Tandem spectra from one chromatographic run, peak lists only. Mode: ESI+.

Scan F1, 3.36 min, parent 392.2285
97.059 (21), 99.052 (15), 111.079 (8), 113.063 (21), 115.100 (12), 125.108 (6), 127.142 (12), 149.095 (7), 157.132 (18), 171.145 (7), 262.178 (10), 279.219 (6), 329.191 (12), 332.241 (8), 357.269 (32), 374.331 (45), 375.209 (100), 392.228 (74)

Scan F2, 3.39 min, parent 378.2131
97.130 (52), 99.082 (67), 101.099 (40), 109.092 (23), 111.096 (38), 113.135 (40), 115.122 (63), 123.137 (25), 142.114 (16), 155.177 (11), 157.074 (77), 183.169 (13), 248.308 (26), 251.191 (12), 290.345 (15), 343.305 (46), 360.194 (84), 361.263 (100)

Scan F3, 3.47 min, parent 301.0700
240.233 (3), 255.113 (2), 259.064 (83), 301.074 (100)

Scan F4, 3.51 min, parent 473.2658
123.146 (11), 255.202 (10), 269.224 (17), 283.114 (13), 285.245 (13), 343.178 (24), 355.235 (12), 375.035 (20), 385.277 (17), 399.395 (10), 409.327 (10), 413.232 (20), 415.270 (19), 427.295 (20), 437.374 (24), 438.415 (16), 455.339 (100), 456.268 (77)

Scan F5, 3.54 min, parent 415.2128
91.065 (3), 119.096 (100), 127.037 (7), 133.051 (5), 277.078 (5), 279.117 (3), 295.128 (22), 397.289 (9), 398.217 (3)

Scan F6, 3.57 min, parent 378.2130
85.106 (15), 97.055 (37), 99.072 (88), 101.051 (35), 109.086 (20), 111.133 (37), 113.113 (48), 114.986 (62), 123.085 (30), 141.140 (21), 142.060 (15), 155.128 (17), 157.057 (55), 248.101 (35), 315.205 (15), 343.230 (28), 360.113 (61), 361.208 (100)

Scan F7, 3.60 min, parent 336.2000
97.068 (10), 101.078 (5), 111.121 (9), 113.067 (8), 115.036 (11), 123.167 (7), 131.083 (7), 171.183 (5), 222.252 (12), 258.144 (6), 276.173 (7), 278.166 (8), 285.136 (6), 290.336 (9), 291.262 (5), 301.216 (11), 318.181 (100), 319.261 (49)

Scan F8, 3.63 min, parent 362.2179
97.085 (14), 99.061 (20), 111.023 (10), 113.106 (15), 115.105 (9), 123.152 (4), 141.163 (4), 157.101 (14), 181.215 (5), 215.106 (5), 232.189 (7), 284.991 (4), 295.224 (4), 302.164 (7), 327.225 (11), 343.198 (4), 344.280 (25), 345.194 (100)

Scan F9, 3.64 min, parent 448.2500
97.070 (11), 99.050 (13), 109.142 (8), 111.068 (11), 113.066 (13), 115.117 (14), 123.058 (12), 141.152 (14), 157.124 (11), 169.147 (22), 187.137 (8), 318.290 (35), 371.338 (16), 385.262 (8), 397.187 (9), 413.228 (28), 430.352 (23), 431.228 (100)

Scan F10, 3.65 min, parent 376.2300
97.034 (9), 99.008 (36), 111.073 (6), 113.126 (10), 115.133 (7), 123.156 (7), 157.119 (57), 169.108 (8), 299.194 (10), 301.137 (5), 313.199 (5), 316.254 (7), 317.251 (5), 325.169 (6), 341.160 (36), 358.094 (20), 359.160 (100), 376.232 (43)

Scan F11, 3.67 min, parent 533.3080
123.056 (9), 343.387 (13), 363.223 (11), 403.298 (23), 435.233 (11), 445.327 (15), 457.371 (10), 459.386 (12), 473.178 (35), 474.039 (11), 475.244 (26), 487.421 (12), 489.406 (12), 498.257 (19), 515.275 (100), 516.300 (53), 524.863 (56), 525.506 (17)

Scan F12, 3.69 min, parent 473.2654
283.177 (13), 285.248 (14), 325.314 (13), 343.275 (31), 369.251 (13), 373.256 (12), 385.247 (27), 387.301 (11), 397.341 (16), 413.182 (22), 415.356 (25), 427.231 (20), 428.339 (14), 437.167 (15), 438.280 (14), 454.423 (27), 455.282 (100), 456.387 (86)

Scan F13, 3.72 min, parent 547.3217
245.141 (4), 303.199 (4), 360.864 (4), 417.247 (14), 447.301 (4), 449.133 (6), 459.208 (6), 487.358 (11), 489.362 (11), 501.428 (4), 503.335 (4), 511.260 (6), 512.260 (12), 528.588 (9), 529.376 (39), 530.242 (24), 538.755 (9), 547.321 (100)

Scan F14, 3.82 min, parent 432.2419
97.046 (3), 98.996 (3), 111.097 (4), 113.114 (4), 115.123 (2), 122.997 (4), 127.118 (3), 157.074 (5), 169.047 (3), 171.081 (3), 302.183 (6), 355.148 (5), 369.181 (3), 381.306 (5), 387.247 (4), 397.217 (13), 414.400 (12), 415.227 (100)

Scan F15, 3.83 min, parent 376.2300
97.082 (11), 99.059 (35), 101.139 (5), 111.136 (7), 113.141 (10), 115.067 (8), 157.057 (49), 169.138 (9), 171.166 (5), 246.277 (5), 299.189 (8), 301.224 (4), 316.204 (7), 331.367 (5), 340.145 (5), 341.190 (38), 358.348 (20), 359.197 (100)

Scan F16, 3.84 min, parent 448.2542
97.017 (12), 99.044 (18), 109.098 (12), 111.086 (10), 113.064 (15), 115.072 (19), 123.039 (14), 141.140 (11), 157.027 (14), 169.136 (27), 204.059 (10), 301.215 (8), 318.219 (33), 371.130 (19), 385.243 (8), 413.254 (28), 430.326 (32), 431.188 (100)

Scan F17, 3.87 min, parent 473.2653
226.190 (10), 239.137 (9), 251.154 (9), 269.226 (14), 327.667 (10), 341.169 (11), 343.195 (20), 353.335 (11), 385.272 (17), 398.067 (10), 399.256 (14), 413.169 (18), 415.315 (24), 417.341 (14), 429.254 (14), 437.289 (11), 455.130 (100), 456.338 (64)

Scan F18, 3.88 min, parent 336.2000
97.065 (35), 113.060 (36), 115.075 (42), 123.081 (51), 124.092 (25), 138.091 (31), 143.861 (22), 164.108 (38), 204.139 (51), 222.150 (34), 235.846 (30), 300.184 (27), 318.208 (100), 321.898 (24)

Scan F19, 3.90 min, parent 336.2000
101.067 (9), 109.125 (6), 111.087 (6), 123.149 (13), 131.150 (8), 181.151 (5), 234.186 (6), 236.146 (8), 248.272 (6), 269.241 (5), 276.257 (18), 278.124 (14), 290.283 (9), 291.162 (5), 300.254 (15), 301.342 (10), 318.234 (100), 319.170 (44)

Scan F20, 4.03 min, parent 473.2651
175.209 (16), 181.193 (26), 197.131 (20), 211.018 (20), 254.999 (17), 285.223 (16), 299.038 (19), 311.094 (19), 341.227 (16), 343.296 (25), 375.341 (24), 410.235 (17), 415.335 (21), 437.447 (30), 438.284 (18), 455.368 (100), 456.265 (73), 458.840 (24)

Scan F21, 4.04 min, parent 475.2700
254.992 (11), 269.129 (13), 285.195 (9), 345.180 (12), 375.222 (11), 377.046 (12), 387.251 (8), 401.319 (11), 415.184 (100), 416.271 (62), 417.353 (16), 419.244 (13), 429.396 (12), 431.364 (12), 440.272 (12), 456.543 (23), 457.329 (83), 458.333 (43)

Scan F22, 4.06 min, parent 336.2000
97.087 (10), 101.071 (12), 115.127 (14), 123.163 (5), 131.103 (5), 157.177 (4), 164.152 (6), 204.217 (4), 218.210 (5), 222.185 (12), 276.233 (9), 278.217 (12), 290.266 (7), 294.147 (6), 300.333 (13), 301.163 (9), 318.230 (100), 319.159 (60)

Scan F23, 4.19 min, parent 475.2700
119.141 (6), 321.179 (5), 355.263 (6), 359.248 (7), 376.990 (7), 387.275 (11), 397.316 (4), 398.429 (4), 415.315 (81), 416.224 (100), 417.247 (11), 419.289 (8), 421.222 (5), 429.275 (6), 431.414 (7), 439.527 (7), 457.232 (58), 458.272 (25)

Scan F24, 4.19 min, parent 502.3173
97.064 (8), 99.044 (8), 109.065 (4), 113.060 (7), 119.086 (100), 121.102 (4), 123.081 (5), 129.054 (4), 133.064 (6), 135.081 (26), 139.077 (3), 165.091 (4), 169.086 (5), 209.120 (3), 242.010 (4), 264.275 (5), 281.139 (4), 299.343 (3)

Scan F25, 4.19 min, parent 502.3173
119.053 (4), 281.140 (2), 295.137 (3), 329.290 (3), 397.222 (3), 415.183 (100), 415.862 (5), 425.261 (3), 467.137 (10), 484.201 (9), 485.234 (32)

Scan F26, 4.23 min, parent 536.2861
113.043 (2), 122.042 (100), 123.058 (2), 141.060 (3), 169.218 (2), 281.047 (4), 363.243 (2), 406.393 (5), 415.222 (14), 476.134 (5), 478.321 (3), 501.097 (7), 503.246 (6), 517.851 (7), 519.021 (39), 527.568 (3)

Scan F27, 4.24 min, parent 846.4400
309.237 (28), 340.310 (27), 588.458 (31), 590.294 (43), 613.310 (38), 642.285 (47), 716.539 (35), 725.223 (33), 756.433 (30), 786.728 (49), 788.581 (35), 802.327 (50), 810.441 (46), 811.551 (100), 814.647 (29), 827.920 (35), 828.591 (91), 829.559 (87)

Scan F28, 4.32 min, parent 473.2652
123.080 (10), 198.164 (8), 255.047 (15), 269.082 (11), 311.121 (13), 340.394 (11), 343.190 (15), 365.231 (11), 383.142 (15), 385.222 (22), 401.193 (11), 409.414 (9), 413.427 (9), 415.325 (42), 437.135 (25), 438.363 (18), 455.389 (100), 456.333 (88)

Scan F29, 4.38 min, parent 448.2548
97.085 (15), 99.027 (15), 109.087 (8), 113.115 (13), 115.086 (22), 123.098 (11), 141.103 (10), 157.116 (15), 169.119 (27), 187.234 (8), 204.125 (9), 318.171 (52), 371.245 (12), 391.162 (13), 392.109 (42), 413.213 (29), 430.325 (41), 431.222 (100)

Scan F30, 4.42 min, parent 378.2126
85.041 (17), 97.064 (40), 99.058 (82), 101.120 (24), 111.114 (32), 113.058 (47), 115.152 (49), 123.132 (37), 137.057 (15), 141.108 (42), 142.137 (16), 157.088 (51), 231.148 (16), 248.192 (25), 327.267 (13), 343.219 (14), 360.196 (84), 361.192 (100)

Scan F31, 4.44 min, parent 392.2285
99.035 (25), 111.125 (7), 113.033 (26), 115.134 (14), 123.111 (10), 127.123 (7), 149.066 (9), 157.131 (24), 169.166 (6), 262.232 (10), 317.134 (8), 329.325 (8), 332.233 (8), 346.368 (6), 356.323 (10), 357.249 (30), 374.212 (72), 375.209 (100)

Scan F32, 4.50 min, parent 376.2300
95.127 (7), 97.061 (13), 99.069 (39), 111.120 (10), 113.080 (12), 115.077 (6), 123.137 (7), 125.064 (5), 141.176 (7), 155.181 (5), 157.027 (50), 169.183 (8), 299.120 (7), 313.226 (6), 316.222 (5), 341.196 (35), 358.354 (26), 359.188 (100)

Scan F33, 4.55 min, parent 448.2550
97.045 (19), 99.098 (18), 109.095 (15), 113.067 (10), 115.103 (16), 123.105 (13), 141.105 (14), 157.125 (13), 169.071 (28), 187.069 (10), 204.086 (14), 318.139 (49), 371.188 (12), 381.317 (9), 413.135 (39), 429.457 (10), 430.417 (34), 431.225 (100)

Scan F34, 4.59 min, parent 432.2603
97.039 (4), 99.092 (5), 111.146 (4), 113.067 (6), 123.064 (4), 127.111 (4), 157.143 (5), 171.167 (4), 302.225 (6), 355.266 (4), 365.336 (3), 369.325 (4), 381.307 (5), 387.244 (18), 396.371 (15), 397.305 (12), 414.375 (21), 415.289 (100)

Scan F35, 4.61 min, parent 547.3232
303.267 (6), 317.224 (6), 401.423 (6), 417.329 (31), 427.278 (6), 459.313 (11), 471.311 (9), 473.262 (8), 485.470 (8), 487.334 (23), 489.244 (14), 501.391 (10), 503.219 (20), 511.394 (14), 512.312 (22), 529.277 (100), 530.361 (58), 538.225 (11)

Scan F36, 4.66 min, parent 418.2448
157.128 (5), 249.158 (5), 271.182 (7), 277.162 (5), 289.211 (8), 301.275 (6), 319.132 (7), 344.207 (5), 345.102 (5), 359.229 (19), 361.192 (16), 363.211 (8), 373.221 (9), 375.343 (7), 383.286 (17), 384.246 (13), 401.323 (100), 402.303 (54)

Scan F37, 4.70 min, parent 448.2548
109.073 (10), 111.115 (9), 113.089 (9), 115.145 (16), 123.043 (18), 125.041 (7), 137.127 (8), 157.149 (13), 169.130 (27), 187.141 (9), 204.113 (9), 318.185 (36), 371.295 (13), 385.149 (7), 403.405 (8), 413.347 (24), 430.204 (34), 431.246 (100)

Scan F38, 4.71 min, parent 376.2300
97.065 (49), 99.044 (100), 99.080 (6), 101.060 (19), 109.065 (8), 111.044 (14), 111.080 (11), 113.060 (26), 115.075 (37), 123.080 (15), 125.059 (8), 137.096 (8), 141.091 (18), 142.099 (30), 157.086 (47), 169.086 (13), 181.119 (6), 320.111 (9)

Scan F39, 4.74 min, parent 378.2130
95.092 (28), 97.123 (53), 99.120 (96), 113.084 (66), 114.961 (61), 123.138 (33), 141.133 (46), 142.136 (35), 155.155 (22), 157.128 (57), 248.119 (56), 290.255 (24), 295.307 (22), 311.220 (26), 318.313 (32), 343.210 (31), 360.274 (100), 361.209 (80)

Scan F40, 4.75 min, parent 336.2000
93.982 (33), 97.064 (47), 99.044 (51), 101.059 (38), 106.122 (31), 116.146 (31), 123.081 (84), 125.910 (28), 138.894 (27), 162.127 (41), 164.107 (80), 182.064 (27), 222.151 (60), 227.050 (34), 246.078 (28), 318.208 (100)

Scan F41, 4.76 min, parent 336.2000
95.107 (5), 97.065 (13), 99.049 (8), 101.135 (6), 115.088 (7), 123.144 (7), 131.111 (6), 204.124 (6), 222.125 (11), 276.194 (8), 278.226 (6), 285.232 (10), 290.181 (15), 294.244 (6), 300.302 (11), 301.140 (8), 318.212 (100), 319.178 (34)

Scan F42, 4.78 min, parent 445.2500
255.157 (13), 313.239 (14), 315.109 (9), 333.191 (10), 341.233 (11), 346.915 (10), 357.166 (12), 371.215 (10), 385.343 (21), 387.075 (18), 399.427 (9), 409.362 (10), 410.333 (12), 426.507 (18), 427.332 (100), 428.285 (74), 429.148 (84), 436.742 (40)

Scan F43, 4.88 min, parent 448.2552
97.031 (12), 99.072 (15), 109.020 (12), 112.995 (16), 115.087 (13), 123.066 (13), 141.004 (14), 156.968 (11), 169.125 (24), 318.135 (40), 354.322 (13), 388.148 (10), 391.168 (10), 392.129 (16), 403.288 (10), 413.293 (25), 430.401 (35), 431.167 (100)

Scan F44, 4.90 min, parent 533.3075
335.206 (8), 343.244 (12), 403.251 (32), 445.378 (15), 459.306 (9), 471.470 (9), 473.229 (33), 475.223 (32), 487.459 (11), 488.338 (9), 489.238 (12), 497.268 (15), 498.268 (27), 515.298 (100), 516.264 (60), 521.952 (9), 524.959 (59), 527.369 (13)

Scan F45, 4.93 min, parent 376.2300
97.051 (12), 99.020 (32), 101.128 (6), 111.128 (6), 113.014 (10), 115.069 (5), 123.094 (6), 125.106 (6), 157.078 (48), 169.069 (9), 299.237 (6), 313.257 (5), 316.153 (5), 319.184 (6), 320.124 (10), 341.150 (35), 358.275 (30), 359.168 (100)

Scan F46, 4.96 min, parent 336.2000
97.128 (7), 101.066 (5), 109.049 (7), 113.100 (6), 115.098 (7), 123.160 (9), 179.131 (5), 206.148 (5), 222.262 (11), 248.159 (8), 273.056 (5), 276.297 (10), 277.180 (5), 278.294 (12), 300.330 (10), 301.244 (9), 318.248 (100), 319.271 (39)

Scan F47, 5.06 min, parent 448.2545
97.107 (10), 99.059 (12), 109.111 (10), 113.020 (17), 115.136 (13), 123.119 (19), 141.119 (14), 157.040 (15), 169.175 (25), 187.181 (10), 204.148 (11), 318.199 (30), 371.291 (14), 403.307 (10), 413.348 (29), 429.457 (11), 430.386 (35), 431.267 (100)

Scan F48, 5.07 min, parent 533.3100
343.138 (16), 345.271 (11), 403.286 (24), 431.460 (10), 433.273 (9), 435.163 (11), 445.332 (10), 459.379 (15), 473.207 (30), 475.204 (27), 487.452 (15), 488.367 (33), 489.391 (14), 497.511 (15), 498.302 (17), 515.323 (100), 516.271 (59), 524.823 (43)

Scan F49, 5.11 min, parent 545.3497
255.240 (4), 327.239 (5), 341.372 (5), 355.174 (4), 415.304 (14), 425.319 (5), 447.295 (5), 457.307 (7), 469.383 (4), 471.401 (4), 485.193 (14), 487.389 (9), 499.355 (4), 510.413 (12), 527.212 (42), 528.295 (39), 536.513 (5), 545.350 (100)

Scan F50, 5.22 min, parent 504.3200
97.065 (7), 99.044 (9), 99.080 (2), 101.060 (2), 109.065 (3), 109.101 (3), 111.045 (2), 111.080 (4), 113.060 (6), 115.075 (5), 121.101 (3), 123.080 (5), 125.060 (3), 127.075 (3), 319.111 (6), 375.173 (100), 431.236 (68), 487.298 (21)

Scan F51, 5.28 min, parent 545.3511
357.122 (12), 359.130 (13), 371.141 (15), 399.126 (14), 415.365 (44), 457.082 (23), 467.532 (14), 469.341 (17), 473.402 (11), 483.331 (21), 485.158 (52), 487.281 (31), 499.333 (16), 501.477 (22), 509.394 (16), 510.358 (34), 527.331 (85), 528.336 (100)

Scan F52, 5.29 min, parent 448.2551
97.024 (20), 99.116 (17), 111.084 (16), 113.074 (15), 115.150 (19), 137.064 (11), 141.095 (12), 157.098 (15), 169.112 (29), 187.018 (10), 301.249 (13), 318.285 (34), 371.284 (12), 381.285 (14), 403.200 (10), 413.334 (30), 430.488 (48), 431.286 (100)

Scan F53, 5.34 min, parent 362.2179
97.104 (12), 99.013 (21), 101.074 (15), 109.065 (5), 113.058 (21), 115.076 (8), 141.159 (4), 157.003 (12), 181.104 (4), 215.079 (6), 232.148 (6), 287.221 (4), 302.194 (7), 311.298 (5), 327.093 (9), 343.297 (7), 344.319 (25), 345.179 (100)

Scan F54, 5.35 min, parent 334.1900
99.044 (27), 101.140 (27), 109.114 (20), 111.086 (21), 113.087 (27), 115.114 (22), 123.082 (19), 141.114 (11), 149.019 (34), 157.150 (14), 167.098 (11), 169.051 (21), 171.133 (19), 204.171 (12), 289.248 (11), 299.144 (28), 316.298 (59), 317.239 (100)

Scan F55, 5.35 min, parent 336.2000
97.065 (66), 113.059 (48), 117.096 (33), 123.081 (80), 124.084 (59), 131.071 (57), 138.091 (35), 162.128 (33), 164.108 (78), 204.139 (79), 222.150 (60), 318.212 (100)

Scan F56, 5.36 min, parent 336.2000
111.078 (5), 115.069 (10), 121.137 (4), 155.144 (5), 164.132 (5), 206.091 (6), 218.154 (4), 222.163 (8), 276.315 (16), 277.173 (4), 278.306 (11), 290.363 (7), 292.281 (8), 300.223 (13), 301.282 (5), 308.344 (5), 318.258 (100), 319.180 (32)

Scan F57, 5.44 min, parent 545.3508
255.240 (13), 269.129 (13), 277.161 (17), 297.084 (13), 313.280 (12), 329.165 (17), 341.312 (16), 399.335 (12), 415.401 (15), 457.293 (30), 469.299 (16), 471.313 (16), 485.379 (48), 510.391 (30), 511.322 (15), 526.800 (20), 527.445 (100), 528.383 (79)

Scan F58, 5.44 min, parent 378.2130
97.008 (37), 101.129 (16), 111.130 (34), 113.042 (25), 115.132 (55), 123.143 (23), 137.000 (11), 139.154 (15), 141.151 (34), 142.082 (12), 157.094 (31), 248.247 (24), 295.304 (12), 318.244 (10), 331.844 (10), 343.183 (33), 360.178 (100), 361.291 (43)

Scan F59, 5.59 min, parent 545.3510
157.185 (12), 215.229 (12), 269.062 (14), 287.297 (15), 293.215 (12), 344.202 (12), 355.081 (15), 371.921 (15), 387.448 (12), 397.254 (14), 399.394 (18), 415.313 (17), 457.314 (34), 481.272 (18), 487.389 (23), 510.420 (31), 527.298 (100), 528.376 (81)

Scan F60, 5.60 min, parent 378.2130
97.076 (60), 99.040 (71), 101.111 (39), 111.098 (32), 113.084 (46), 115.096 (51), 123.025 (26), 137.130 (19), 141.176 (31), 142.085 (18), 157.118 (38), 248.163 (35), 317.988 (28), 322.121 (16), 343.284 (25), 359.229 (18), 360.314 (100), 361.287 (96)

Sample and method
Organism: Homo sapiens
Mass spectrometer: LTQ Velos ETD
This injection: clinical group: undiagnosed disease network participant (proband or relative); method: LC-MS/MS lipidomics positive mode; material: blood plasma
Study: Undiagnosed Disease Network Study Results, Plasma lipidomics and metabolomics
